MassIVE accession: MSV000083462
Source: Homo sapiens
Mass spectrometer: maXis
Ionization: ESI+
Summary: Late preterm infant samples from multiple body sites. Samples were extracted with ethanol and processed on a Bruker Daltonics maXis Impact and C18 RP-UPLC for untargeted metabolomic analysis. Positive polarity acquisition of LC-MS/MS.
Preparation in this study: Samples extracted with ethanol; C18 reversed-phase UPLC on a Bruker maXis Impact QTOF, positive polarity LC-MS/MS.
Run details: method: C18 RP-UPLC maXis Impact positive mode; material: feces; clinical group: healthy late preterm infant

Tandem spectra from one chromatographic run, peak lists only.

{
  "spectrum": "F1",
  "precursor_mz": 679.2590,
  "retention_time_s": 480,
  "peakList": [[337.1064, 48], [338.1114, 9], [365.1389, 100], [366.1409, 20], [367.1432, 3], [677.4860, 41]]
}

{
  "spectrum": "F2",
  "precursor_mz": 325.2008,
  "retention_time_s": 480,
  "peakList": [[136.9998, 16], [186.2218, 33], [197.0133, 10], [215.0238, 18], [325.2006, 100]]
}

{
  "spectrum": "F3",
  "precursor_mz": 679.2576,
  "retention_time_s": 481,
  "peakList": [[337.1060, 31], [338.1082, 5], [365.1388, 71], [366.1426, 14], [367.1461, 2], [677.4870, 100]]
}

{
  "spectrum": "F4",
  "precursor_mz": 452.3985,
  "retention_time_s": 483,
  "peakList": [[89.0623, 47], [133.0875, 81], [177.1104, 39], [203.1487, 29], [239.1495, 61], [437.3438, 81], [449.3082, 100], [450.3053, 58]]
}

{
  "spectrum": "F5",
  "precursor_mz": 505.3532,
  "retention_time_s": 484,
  "peakList": [[101.0609, 2], [337.1637, 2], [502.3859, 15], [503.3364, 3], [503.3759, 4], [505.3537, 100]]
}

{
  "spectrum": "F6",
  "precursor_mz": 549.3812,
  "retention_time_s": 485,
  "peakList": [[115.0772, 2], [142.0629, 1], [233.0783, 2], [337.1060, 10], [338.1081, 2], [387.2394, 1], [545.4017, 2], [546.4104, 48], [547.3661, 10], [547.4098, 16], [549.3799, 100]]
}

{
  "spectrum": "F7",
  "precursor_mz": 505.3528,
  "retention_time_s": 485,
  "peakList": [[101.0609, 4], [337.1641, 3], [501.3769, 1], [502.2783, 1], [502.3832, 28], [503.2835, 2], [503.3506, 5], [503.3867, 11], [505.3535, 100]]
}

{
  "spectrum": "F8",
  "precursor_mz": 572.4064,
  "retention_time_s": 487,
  "peakList": [[89.0603, 9], [117.0920, 38], [133.0851, 9], [175.1348, 21], [261.1113, 44], [313.2048, 9], [331.2053, 8], [337.1076, 100], [365.1379, 21], [447.2938, 12], [505.3407, 8], [569.3993, 13], [569.8818, 10], [570.4037, 8]]
}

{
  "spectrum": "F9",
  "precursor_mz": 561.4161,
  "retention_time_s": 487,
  "peakList": [[87.0458, 7], [99.0823, 5], [115.0753, 4], [117.0906, 18], [157.1224, 4], [175.1329, 8], [233.1747, 3], [261.1165, 3], [325.1992, 6], [337.1110, 5], [410.2600, 3], [519.2619, 3], [559.2971, 5], [559.3861, 100]]
}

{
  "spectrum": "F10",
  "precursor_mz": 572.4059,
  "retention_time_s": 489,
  "peakList": [[117.0908, 56], [175.1328, 49], [233.1762, 18], [261.1122, 81], [313.1980, 27], [337.1059, 100], [338.1069, 25], [365.1368, 40], [371.2393, 17], [389.2536, 26], [447.2906, 19], [505.3383, 25], [563.3736, 21], [569.4024, 39]]
}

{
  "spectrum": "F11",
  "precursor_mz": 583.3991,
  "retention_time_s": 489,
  "peakList": [[89.0618, 1], [103.0753, 1], [117.0921, 2], [175.1311, 1], [267.1575, 2], [331.2073, 1], [389.2543, 2], [447.2992, 2], [505.3509, 1], [580.3894, 2], [580.8895, 2], [581.3021, 1], [581.3868, 2], [583.3983, 100]]
}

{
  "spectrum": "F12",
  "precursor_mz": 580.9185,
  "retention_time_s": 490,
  "peakList": [[117.0925, 75], [157.1049, 65], [175.1354, 100], [233.1762, 87], [267.1600, 51], [389.2591, 69], [390.2573, 47], [447.2987, 84], [505.3336, 77], [577.4061, 48], [577.8713, 55], [578.3923, 79], [579.3542, 59], [579.4017, 55]]
}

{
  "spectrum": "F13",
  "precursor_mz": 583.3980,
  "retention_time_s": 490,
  "peakList": [[117.0917, 2], [133.0874, 1], [175.1349, 2], [267.1572, 2], [313.2414, 1], [337.1080, 2], [389.2555, 2], [447.2927, 1], [505.3370, 2], [580.3907, 2], [580.8929, 1], [581.3655, 2], [581.4023, 2], [583.3980, 100]]
}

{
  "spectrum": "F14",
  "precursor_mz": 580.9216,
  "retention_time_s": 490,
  "peakList": [[117.0924, 88], [175.1327, 68], [177.1127, 31], [233.1716, 46], [267.1586, 61], [313.2038, 40], [337.1071, 42], [338.1096, 28], [389.2529, 31], [447.3011, 100], [577.8865, 55], [578.3990, 34], [578.8649, 29], [579.3511, 96]]
}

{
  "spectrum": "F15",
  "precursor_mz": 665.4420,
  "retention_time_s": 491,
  "peakList": [[325.2010, 9], [337.1096, 5], [365.1367, 14], [367.1121, 8], [383.2768, 5], [445.3195, 21], [446.3183, 5], [507.2736, 4], [525.2873, 9], [662.4603, 4], [663.3901, 14], [663.4657, 17], [663.8961, 9], [665.4405, 100]]
}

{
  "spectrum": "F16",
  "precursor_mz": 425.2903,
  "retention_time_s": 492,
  "peakList": [[95.0869, 3], [109.1004, 2], [134.9855, 2], [152.9951, 8], [159.1160, 3], [162.9783, 8], [180.9912, 18], [199.0008, 4], [425.2902, 100]]
}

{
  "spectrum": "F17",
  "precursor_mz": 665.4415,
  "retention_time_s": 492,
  "peakList": [[325.2000, 9], [337.1107, 2], [365.1380, 15], [367.1151, 10], [383.2777, 5], [445.3181, 22], [446.3161, 9], [507.2750, 3], [525.2841, 19], [526.2886, 3], [663.3903, 15], [663.4683, 10], [663.8948, 18], [665.4418, 100]]
}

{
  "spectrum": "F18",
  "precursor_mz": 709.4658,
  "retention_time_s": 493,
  "peakList": [[337.1099, 9], [365.1380, 85], [366.1421, 22], [411.1402, 7], [445.3121, 4], [489.3426, 23], [490.3528, 5], [569.3127, 5], [706.4315, 4], [706.4882, 5], [707.4198, 26], [707.5006, 18], [707.9206, 20], [709.4686, 100]]
}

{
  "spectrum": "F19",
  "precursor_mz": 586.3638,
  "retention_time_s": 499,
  "peakList": [[133.0867, 9], [169.0266, 8], [279.0632, 6], [323.0909, 10], [357.2619, 16], [367.1169, 10], [401.2935, 11], [411.1445, 9], [445.3204, 5], [582.8925, 30], [583.3943, 40], [583.9019, 10], [584.3987, 11], [586.3619, 100]]
}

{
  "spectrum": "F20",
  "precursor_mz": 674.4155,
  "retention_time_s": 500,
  "peakList": [[89.0615, 7], [125.0009, 8], [133.0869, 6], [283.2642, 6], [323.0872, 5], [337.1073, 31], [365.1377, 71], [411.1386, 6], [445.3180, 7], [455.1682, 7], [489.3389, 6], [533.3664, 7], [671.4711, 8], [674.4168, 100]]
}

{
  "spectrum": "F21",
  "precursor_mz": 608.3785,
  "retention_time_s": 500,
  "peakList": [[89.0622, 5], [117.0918, 8], [125.0002, 6], [133.0854, 5], [169.0269, 5], [323.0888, 15], [357.2616, 6], [367.1138, 10], [401.2897, 11], [411.1449, 6], [445.3157, 10], [455.1734, 5], [489.3355, 7], [608.3774, 100]]
}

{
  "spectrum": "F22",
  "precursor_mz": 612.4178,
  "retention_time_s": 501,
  "peakList": [[117.0914, 3], [124.9990, 1], [133.0863, 3], [175.1350, 2], [180.9954, 3], [367.1173, 2], [446.3243, 2], [447.2963, 2], [608.8830, 13], [609.3821, 16], [609.8843, 6], [610.3708, 2], [610.4141, 2], [612.4194, 100]]
}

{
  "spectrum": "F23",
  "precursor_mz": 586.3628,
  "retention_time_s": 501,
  "peakList": [[125.0013, 7], [133.0881, 7], [169.0252, 8], [189.0402, 9], [323.0856, 12], [357.2664, 9], [367.1137, 9], [397.2225, 8], [401.2916, 13], [445.3136, 10], [533.2560, 7], [582.8903, 7], [583.3923, 10], [586.3626, 100]]
}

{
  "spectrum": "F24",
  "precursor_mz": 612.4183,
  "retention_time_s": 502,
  "peakList": [[117.0923, 2], [175.1362, 2], [180.9877, 2], [209.0573, 2], [265.1216, 2], [283.2638, 5], [315.0944, 3], [417.2402, 3], [608.8778, 7], [609.3381, 5], [609.3796, 11], [609.8790, 3], [610.3323, 2], [612.4179, 100]]
}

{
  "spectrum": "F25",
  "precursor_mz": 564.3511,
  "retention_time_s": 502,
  "peakList": [[85.1025, 12], [125.0009, 11], [133.0869, 7], [143.0333, 5], [295.2276, 5], [323.0896, 11], [357.2616, 12], [367.1183, 8], [401.2897, 17], [411.1422, 7], [445.3151, 5], [455.1668, 6], [543.2324, 5], [564.3486, 100]]
}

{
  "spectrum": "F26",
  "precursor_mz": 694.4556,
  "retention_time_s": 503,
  "peakList": [[89.0598, 4], [133.0859, 7], [166.0913, 2], [177.1131, 3], [355.0714, 9], [356.0735, 3], [411.1455, 3], [515.3648, 4], [577.4034, 3], [621.4217, 3], [663.3909, 4], [691.5007, 100], [692.5024, 49], [694.4537, 54]]
}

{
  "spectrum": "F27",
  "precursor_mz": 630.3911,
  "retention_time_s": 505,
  "peakList": [[133.0857, 4], [169.0271, 4], [323.0891, 5], [367.1148, 5], [411.1397, 5], [445.3153, 5], [455.1626, 5], [489.3427, 7], [515.3557, 4], [533.3681, 6], [577.4010, 6], [627.4303, 4], [628.4139, 100], [630.3877, 80]]
}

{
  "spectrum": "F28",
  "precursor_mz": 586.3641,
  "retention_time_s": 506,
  "peakList": [[89.0602, 6], [125.0003, 8], [133.0875, 6], [169.0261, 7], [323.0872, 7], [367.1151, 12], [401.2871, 8], [411.1432, 8], [445.3199, 11], [489.3421, 9], [533.3740, 6], [577.3959, 7], [584.3882, 8], [586.3618, 100]]
}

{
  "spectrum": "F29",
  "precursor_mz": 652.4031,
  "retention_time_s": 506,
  "peakList": [[133.0877, 2], [337.1058, 100], [338.1095, 18], [339.1132, 2], [577.3970, 2], [649.4291, 2], [650.4292, 18], [652.4021, 29]]
}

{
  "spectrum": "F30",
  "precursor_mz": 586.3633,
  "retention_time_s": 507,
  "peakList": [[124.9986, 5], [133.0858, 6], [323.0885, 6], [367.1135, 8], [401.2877, 5], [411.1404, 10], [445.3149, 8], [455.1688, 5], [489.3407, 8], [533.3686, 8], [559.3867, 4], [577.3947, 8], [584.3864, 75], [586.3614, 100]]
}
